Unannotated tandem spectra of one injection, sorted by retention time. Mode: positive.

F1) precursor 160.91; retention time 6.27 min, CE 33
(128.21, 6)
(128.84, 100)
(142.01, 1)
(143.01, 5)
(143.98, 4)
(161.11, 1)

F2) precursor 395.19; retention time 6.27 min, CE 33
(152.07, 3)
(153.02, 100)
(263.95, 4)
(264.88, 30)
(377.25, 2)

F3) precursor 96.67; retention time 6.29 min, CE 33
(95.85, 100)
(96.88, 55)

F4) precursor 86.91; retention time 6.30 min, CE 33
(54.94, 1)
(68.93, 1)
(70.01, 1)
(86.83, 100)

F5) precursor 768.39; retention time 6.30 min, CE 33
(261.34, 1)
(311.30, 8)
(335.38, 18)
(491.34, 1)
(497.61, 2)
(571.59, 33)
(577.60, 3)
(578.66, 6)
(589.69, 100)
(625.61, 1)
(733.03, 1)
(733.65, 3)
(749.10, 3)
(749.97, 2)

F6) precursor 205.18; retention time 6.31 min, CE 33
(149.02, 6)
(168.97, 9)
(169.92, 31)
(171.97, 2)
(172.90, 4)
(173.91, 2)
(177.12, 1)
(186.07, 56)
(187.14, 100)
(188.12, 6)

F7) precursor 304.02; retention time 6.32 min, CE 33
(110.89, 2)
(199.02, 16)
(257.20, 1)
(270.92, 5)
(271.87, 2)
(285.16, 4)
(286.85, 100)
(289.16, 2)
(289.96, 2)

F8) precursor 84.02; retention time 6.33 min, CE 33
(83.84, 100)

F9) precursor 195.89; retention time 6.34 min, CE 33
(163.15, 20)
(163.84, 100)
(167.04, 1)
(177.11, 4)
(178.02, 4)
(179.04, 2)
(181.20, 2)
(181.83, 4)

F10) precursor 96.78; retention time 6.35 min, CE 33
(95.81, 86)
(96.92, 100)

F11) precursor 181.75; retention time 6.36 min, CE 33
(133.07, 25)
(134.11, 57)
(135.05, 23)
(136.16, 3)
(149.17, 22)
(149.94, 100)
(153.19, 1)
(160.91, 1)
(161.99, 2)
(163.01, 9)
(164.03, 7)
(165.04, 1)
(167.84, 25)

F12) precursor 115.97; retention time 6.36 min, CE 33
(55.88, 1)
(70.00, 2)
(83.83, 100)
(86.84, 2)
(87.91, 2)
(96.78, 9)
(97.88, 2)
(115.92, 81)

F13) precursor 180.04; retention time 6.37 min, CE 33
(132.03, 18)
(132.91, 70)
(133.93, 50)
(135.06, 11)
(145.08, 3)
(146.93, 4)
(148.03, 21)
(151.09, 6)
(152.01, 4)
(161.01, 9)
(162.09, 19)
(163.07, 100)
(165.90, 5)
(180.07, 3)

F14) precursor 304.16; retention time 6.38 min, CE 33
(110.88, 2)
(198.98, 22)
(270.82, 4)
(271.86, 3)
(285.26, 3)
(286.35, 22)
(286.97, 100)
(288.87, 1)
(289.91, 1)

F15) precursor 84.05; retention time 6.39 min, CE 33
(83.93, 100)

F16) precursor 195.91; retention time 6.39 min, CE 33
(163.87, 100)
(177.04, 1)
(177.93, 1)
(181.66, 5)

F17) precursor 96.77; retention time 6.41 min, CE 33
(95.94, 66)
(97.01, 100)

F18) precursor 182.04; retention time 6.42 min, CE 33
(104.89, 2)
(133.06, 46)
(134.05, 91)
(135.09, 38)
(136.13, 5)
(148.95, 11)
(149.79, 100)
(152.89, 1)
(160.92, 2)
(162.00, 3)
(163.06, 10)
(164.05, 9)
(165.03, 4)
(167.86, 22)

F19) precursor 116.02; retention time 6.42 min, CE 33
(56.02, 2)
(69.93, 1)
(83.02, 3)
(83.86, 100)
(86.97, 2)
(87.98, 1)
(96.93, 5)
(98.00, 2)
(115.99, 81)

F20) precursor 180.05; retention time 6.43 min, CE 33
(131.89, 15)
(132.88, 66)
(134.02, 49)
(134.97, 14)
(144.81, 3)
(147.00, 3)
(147.95, 11)
(151.05, 5)
(152.16, 3)
(160.36, 2)
(161.02, 7)
(162.19, 20)
(163.17, 100)
(180.08, 2)

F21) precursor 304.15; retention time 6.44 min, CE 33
(111.00, 2)
(199.16, 19)
(270.86, 2)
(272.01, 2)
(285.28, 3)
(286.25, 10)
(286.94, 100)

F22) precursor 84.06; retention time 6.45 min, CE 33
(83.80, 100)

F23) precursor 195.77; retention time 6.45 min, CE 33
(163.14, 6)
(163.98, 100)
(177.15, 1)
(178.10, 1)
(180.98, 1)
(181.67, 4)

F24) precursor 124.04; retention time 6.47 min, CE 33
(56.89, 1)
(67.89, 5)
(78.86, 2)
(80.90, 1)
(94.97, 4)
(105.05, 1)
(106.21, 8)
(106.86, 100)
(123.90, 62)

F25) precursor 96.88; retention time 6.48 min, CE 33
(95.86, 52)
(96.82, 100)

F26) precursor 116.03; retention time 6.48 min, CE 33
(55.77, 1)
(83.78, 100)
(86.82, 2)
(87.84, 2)
(96.91, 6)
(98.02, 1)
(115.93, 88)

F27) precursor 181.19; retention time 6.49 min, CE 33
(132.24, 8)
(133.12, 68)
(134.00, 100)
(135.02, 24)
(136.12, 2)
(144.91, 1)
(147.93, 2)
(148.99, 11)
(152.08, 1)
(161.08, 2)
(162.09, 7)
(163.05, 40)
(164.15, 5)

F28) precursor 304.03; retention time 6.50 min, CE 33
(110.98, 2)
(199.11, 17)
(270.87, 2)
(272.00, 3)
(285.11, 2)
(286.88, 100)

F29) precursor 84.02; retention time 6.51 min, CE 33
(83.94, 100)

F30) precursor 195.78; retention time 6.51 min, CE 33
(163.11, 5)
(163.97, 100)
(177.09, 1)
(178.06, 1)
(181.73, 4)

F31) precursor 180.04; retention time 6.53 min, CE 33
(123.11, 2)
(132.03, 19)
(132.94, 68)
(133.96, 56)
(135.06, 13)
(145.06, 2)
(146.95, 4)
(148.09, 4)
(151.16, 5)
(152.11, 3)
(160.98, 9)
(162.09, 19)
(163.13, 100)
(180.14, 2)

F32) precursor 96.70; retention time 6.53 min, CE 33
(95.84, 52)
(96.87, 100)

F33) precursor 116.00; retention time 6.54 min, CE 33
(55.91, 1)
(69.84, 1)
(83.91, 100)
(87.07, 2)
(88.07, 1)
(97.01, 6)
(97.93, 2)
(115.95, 86)

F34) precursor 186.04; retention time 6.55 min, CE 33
(109.91, 31)
(138.02, 4)
(138.93, 13)
(149.00, 8)
(150.00, 8)
(151.07, 9)
(153.13, 18)
(153.95, 100)
(157.17, 14)
(167.11, 81)
(168.04, 63)
(169.07, 65)
(170.09, 11)
(171.78, 17)

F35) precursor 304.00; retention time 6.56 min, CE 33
(110.93, 2)
(199.09, 21)
(270.89, 2)
(271.86, 2)
(285.52, 4)
(286.87, 100)

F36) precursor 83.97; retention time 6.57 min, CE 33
(83.99, 100)

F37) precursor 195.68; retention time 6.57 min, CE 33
(163.12, 8)
(163.93, 100)
(177.09, 2)
(178.08, 2)
(181.79, 4)

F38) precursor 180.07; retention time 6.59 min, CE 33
(123.01, 3)
(132.09, 21)
(132.92, 78)
(133.94, 66)
(134.99, 16)
(145.03, 2)
(146.95, 4)
(147.99, 6)
(151.11, 6)
(152.00, 3)
(160.97, 9)
(162.19, 19)
(163.10, 100)
(179.97, 3)

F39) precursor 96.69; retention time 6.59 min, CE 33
(68.95, 1)
(78.98, 1)
(96.82, 100)

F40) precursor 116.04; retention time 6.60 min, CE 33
(55.85, 1)
(70.02, 1)
(83.90, 100)
(86.91, 3)
(87.89, 1)
(96.85, 7)
(97.86, 2)
(98.95, 1)
(115.97, 81)

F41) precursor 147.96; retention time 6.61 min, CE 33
(73.78, 8)
(86.95, 1)
(87.97, 3)
(100.97, 15)
(101.94, 38)
(114.92, 2)
(115.98, 1)
(118.96, 3)
(120.11, 2)
(120.98, 6)
(128.92, 69)
(129.96, 100)
(131.01, 15)
(148.31, 9)

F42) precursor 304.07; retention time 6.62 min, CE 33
(111.19, 1)
(199.12, 21)
(271.03, 1)
(272.12, 1)
(286.09, 11)
(286.98, 100)

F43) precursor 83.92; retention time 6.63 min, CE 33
(82.96, 1)
(83.87, 100)

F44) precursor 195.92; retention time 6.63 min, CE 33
(162.90, 3)
(163.90, 100)
(177.12, 1)
(178.15, 1)
(181.70, 4)

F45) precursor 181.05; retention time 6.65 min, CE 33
(132.16, 8)
(133.08, 61)
(134.09, 100)
(135.00, 21)
(135.92, 1)
(148.91, 9)
(152.06, 1)
(153.11, 1)
(160.92, 3)
(162.08, 8)
(163.06, 38)
(164.10, 5)

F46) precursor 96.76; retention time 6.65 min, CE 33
(95.89, 42)
(96.80, 100)

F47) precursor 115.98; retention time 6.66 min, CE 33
(55.89, 1)
(69.84, 1)
(83.89, 100)
(86.90, 3)
(87.99, 2)
(96.88, 9)
(97.86, 2)
(98.90, 1)
(115.99, 88)

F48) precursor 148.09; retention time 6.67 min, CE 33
(73.92, 5)
(87.93, 4)
(100.95, 14)
(101.96, 38)
(103.06, 2)
(114.99, 3)
(115.88, 1)
(118.88, 5)
(119.90, 2)
(120.98, 11)
(128.89, 63)
(129.98, 100)
(130.98, 26)
(132.00, 1)

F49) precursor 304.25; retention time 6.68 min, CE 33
(110.96, 1)
(199.10, 14)
(272.07, 1)
(285.59, 4)
(286.89, 100)

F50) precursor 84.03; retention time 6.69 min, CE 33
(83.90, 100)

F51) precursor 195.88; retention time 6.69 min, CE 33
(163.81, 100)
(177.16, 2)
(178.10, 2)
(179.05, 1)
(181.88, 3)

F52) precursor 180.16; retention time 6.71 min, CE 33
(123.04, 3)
(131.91, 11)
(133.02, 70)
(133.98, 86)
(134.95, 20)
(144.95, 2)
(147.05, 4)
(148.01, 4)
(151.06, 4)
(152.14, 2)
(160.93, 8)
(162.09, 18)
(163.07, 100)
(180.08, 2)

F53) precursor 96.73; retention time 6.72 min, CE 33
(68.98, 1)
(78.88, 1)
(96.98, 100)

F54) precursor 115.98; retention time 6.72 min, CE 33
(55.95, 2)
(68.96, 1)
(69.89, 1)
(83.89, 100)
(86.86, 3)
(87.91, 2)
(96.83, 11)
(97.83, 2)
(98.89, 1)
(115.98, 83)

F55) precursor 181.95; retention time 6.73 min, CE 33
(133.01, 55)
(133.95, 100)
(135.02, 41)
(135.98, 5)
(148.92, 6)
(149.90, 5)
(153.00, 1)
(161.09, 2)
(162.07, 3)
(163.11, 6)
(164.08, 8)
(165.04, 3)

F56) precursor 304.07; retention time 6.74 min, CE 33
(111.11, 2)
(199.17, 21)
(271.03, 1)
(272.11, 1)
(285.26, 2)
(286.06, 6)
(286.89, 100)

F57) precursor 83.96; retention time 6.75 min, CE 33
(83.00, 1)
(83.85, 100)

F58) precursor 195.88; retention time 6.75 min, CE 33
(163.82, 100)
(177.01, 3)
(177.94, 3)
(179.03, 2)
(181.75, 5)

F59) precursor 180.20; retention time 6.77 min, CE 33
(123.04, 2)
(131.90, 10)
(132.94, 70)
(134.05, 100)
(134.95, 19)
(144.92, 2)
(146.97, 3)
(147.92, 2)
(150.95, 3)
(152.03, 2)
(160.99, 6)
(162.09, 12)
(163.05, 70)
(180.07, 2)

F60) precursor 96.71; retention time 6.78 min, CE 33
(78.84, 1)
(96.90, 100)

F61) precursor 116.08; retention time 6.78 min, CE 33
(55.93, 2)
(68.99, 1)
(69.88, 1)
(83.85, 100)
(86.81, 3)
(88.00, 2)
(96.87, 10)
(97.89, 3)
(98.90, 1)
(115.94, 76)

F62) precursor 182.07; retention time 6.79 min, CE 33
(105.02, 2)
(133.06, 51)
(134.06, 100)
(135.03, 40)
(136.15, 5)
(148.92, 6)
(149.85, 3)
(152.96, 1)
(160.97, 2)
(162.02, 4)
(163.04, 6)
(164.01, 11)
(165.01, 4)

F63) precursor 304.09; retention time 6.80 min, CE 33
(111.06, 1)
(199.12, 16)
(285.77, 5)
(286.85, 100)

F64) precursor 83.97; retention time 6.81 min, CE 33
(83.99, 100)

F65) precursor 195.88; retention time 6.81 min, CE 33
(163.02, 11)
(163.98, 100)
(167.15, 1)
(177.21, 4)
(178.11, 4)
(179.13, 3)
(181.59, 5)

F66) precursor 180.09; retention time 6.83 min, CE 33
(122.89, 3)
(131.98, 13)
(132.99, 93)
(133.93, 100)
(135.10, 22)
(145.12, 2)
(146.88, 6)
(147.98, 2)
(151.00, 6)
(152.03, 2)
(161.05, 12)
(161.90, 14)
(163.04, 92)
(180.09, 2)

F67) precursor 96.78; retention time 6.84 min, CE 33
(77.89, 1)
(78.90, 3)
(96.95, 100)

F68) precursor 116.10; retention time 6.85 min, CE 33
(55.94, 2)
(58.84, 1)
(69.02, 1)
(69.96, 2)
(72.85, 1)
(83.85, 100)
(86.88, 4)
(87.93, 2)
(96.92, 12)
(97.88, 3)
(98.77, 2)
(115.97, 77)

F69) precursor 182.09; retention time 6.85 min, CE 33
(104.99, 2)
(133.00, 45)
(134.00, 100)
(134.93, 35)
(135.99, 6)
(148.92, 3)
(150.07, 2)
(153.15, 1)
(160.98, 2)
(162.04, 3)
(163.16, 7)
(163.95, 8)
(165.07, 3)
(180.06, 1)

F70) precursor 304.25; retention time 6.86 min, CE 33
(110.99, 2)
(199.11, 18)
(286.03, 12)
(286.88, 100)

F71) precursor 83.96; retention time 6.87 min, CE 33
(83.90, 100)

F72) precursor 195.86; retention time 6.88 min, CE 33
(132.99, 1)
(134.03, 1)
(139.11, 1)
(149.03, 2)
(150.12, 1)
(163.09, 22)
(164.06, 100)
(167.10, 2)
(177.14, 8)
(178.07, 8)
(179.09, 6)
(181.58, 5)

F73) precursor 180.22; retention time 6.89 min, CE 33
(123.14, 2)
(132.01, 7)
(132.94, 76)
(133.97, 100)
(135.02, 22)
(136.02, 1)
(146.92, 2)
(148.09, 2)
(151.09, 3)
(152.04, 2)
(160.98, 6)
(162.04, 14)
(163.06, 64)
(180.02, 2)

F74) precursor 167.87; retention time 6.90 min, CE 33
(83.85, 31)
(84.82, 6)
(120.97, 68)
(121.92, 31)
(122.98, 8)
(130.01, 5)
(131.93, 4)
(134.91, 16)
(138.94, 18)
(140.08, 23)
(149.05, 49)
(149.96, 100)
(151.10, 50)
(167.97, 4)

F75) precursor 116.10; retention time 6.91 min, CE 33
(55.97, 2)
(58.90, 1)
(68.95, 2)
(69.95, 1)
(72.87, 2)
(83.83, 100)
(86.94, 4)
(87.96, 3)
(96.97, 16)
(97.93, 3)
(98.93, 2)
(115.91, 73)

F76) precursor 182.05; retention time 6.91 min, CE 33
(104.84, 2)
(132.98, 48)
(134.01, 100)
(135.05, 39)
(136.05, 5)
(148.96, 2)
(149.93, 1)
(160.99, 2)
(161.90, 3)
(162.99, 5)
(163.92, 14)
(164.88, 4)
(180.20, 1)

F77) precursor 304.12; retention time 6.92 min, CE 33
(111.06, 2)
(199.06, 18)
(272.04, 2)
(285.46, 3)
(286.87, 100)

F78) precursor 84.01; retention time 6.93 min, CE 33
(83.94, 100)

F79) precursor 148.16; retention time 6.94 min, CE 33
(73.96, 5)
(88.01, 3)
(100.86, 13)
(101.97, 42)
(103.01, 3)
(115.07, 1)
(115.99, 2)
(118.95, 7)
(119.99, 3)
(121.05, 9)
(128.92, 55)
(129.91, 100)
(130.93, 35)
(131.97, 2)

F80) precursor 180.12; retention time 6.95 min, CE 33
(123.02, 4)
(132.09, 13)
(133.03, 90)
(134.04, 100)
(135.10, 24)
(136.04, 3)
(145.11, 2)
(146.84, 4)
(151.00, 6)
(152.07, 3)
(161.02, 13)
(162.05, 23)
(163.04, 100)
(180.11, 3)

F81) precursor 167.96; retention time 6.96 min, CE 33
(83.91, 21)
(84.84, 5)
(120.85, 63)
(121.98, 34)
(123.02, 4)
(129.91, 4)
(131.11, 4)
(134.90, 8)
(138.88, 18)
(140.03, 19)
(149.11, 49)
(149.96, 100)
(151.09, 54)
(167.98, 4)

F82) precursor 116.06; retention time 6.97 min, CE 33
(58.92, 1)
(68.81, 2)
(69.93, 2)
(70.87, 1)
(72.91, 3)
(83.84, 100)
(84.98, 1)
(86.91, 6)
(87.90, 3)
(96.81, 22)
(97.84, 5)
(98.90, 3)
(115.94, 86)

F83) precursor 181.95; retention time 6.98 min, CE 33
(132.91, 44)
(133.93, 100)
(134.99, 39)
(135.93, 5)
(149.01, 1)
(161.06, 2)
(161.91, 3)
(163.21, 6)
(163.99, 10)
(165.02, 2)

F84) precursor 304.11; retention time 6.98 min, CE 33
(111.05, 3)
(199.06, 22)
(285.51, 4)
(286.47, 30)
(287.09, 100)

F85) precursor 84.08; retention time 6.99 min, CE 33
(83.94, 100)

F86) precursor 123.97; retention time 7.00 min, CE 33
(56.94, 1)
(67.90, 7)
(78.93, 3)
(80.89, 2)
(95.01, 4)
(105.03, 1)
(106.21, 12)
(106.84, 100)
(123.98, 84)

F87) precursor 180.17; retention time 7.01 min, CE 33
(123.06, 3)
(132.14, 11)
(133.05, 91)
(134.09, 100)
(135.05, 26)
(135.96, 2)
(137.04, 2)
(146.86, 2)
(150.97, 6)
(151.91, 3)
(160.99, 11)
(162.01, 19)
(163.05, 91)
(180.08, 2)

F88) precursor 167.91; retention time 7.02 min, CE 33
(83.96, 31)
(85.00, 7)
(121.01, 58)
(122.01, 23)
(123.00, 6)
(125.10, 3)
(130.99, 4)
(134.81, 4)
(139.05, 15)
(140.08, 22)
(149.03, 39)
(149.93, 100)
(151.04, 48)
(168.05, 3)

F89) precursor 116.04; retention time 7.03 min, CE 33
(55.87, 2)
(68.95, 2)
(69.97, 2)
(70.97, 1)
(72.99, 1)
(83.81, 100)
(86.76, 5)
(87.95, 4)
(96.88, 16)
(97.97, 4)
(98.91, 2)
(115.98, 77)

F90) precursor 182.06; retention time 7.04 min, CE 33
(104.98, 2)
(133.02, 48)
(133.93, 100)
(134.96, 41)
(136.06, 6)
(149.03, 1)
(152.99, 1)
(160.97, 2)
(161.98, 3)
(163.14, 7)
(163.93, 16)
(165.11, 4)

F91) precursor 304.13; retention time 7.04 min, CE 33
(111.06, 1)
(199.10, 18)
(285.40, 3)
(286.88, 100)

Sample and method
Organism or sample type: Nicotiana tabacum
Method: LC-MS positive ion mode, Thermo LTQ
Strain: White Burley
Material: leaf
Study: M-CMV infected Nicotiana tabacum
Accession: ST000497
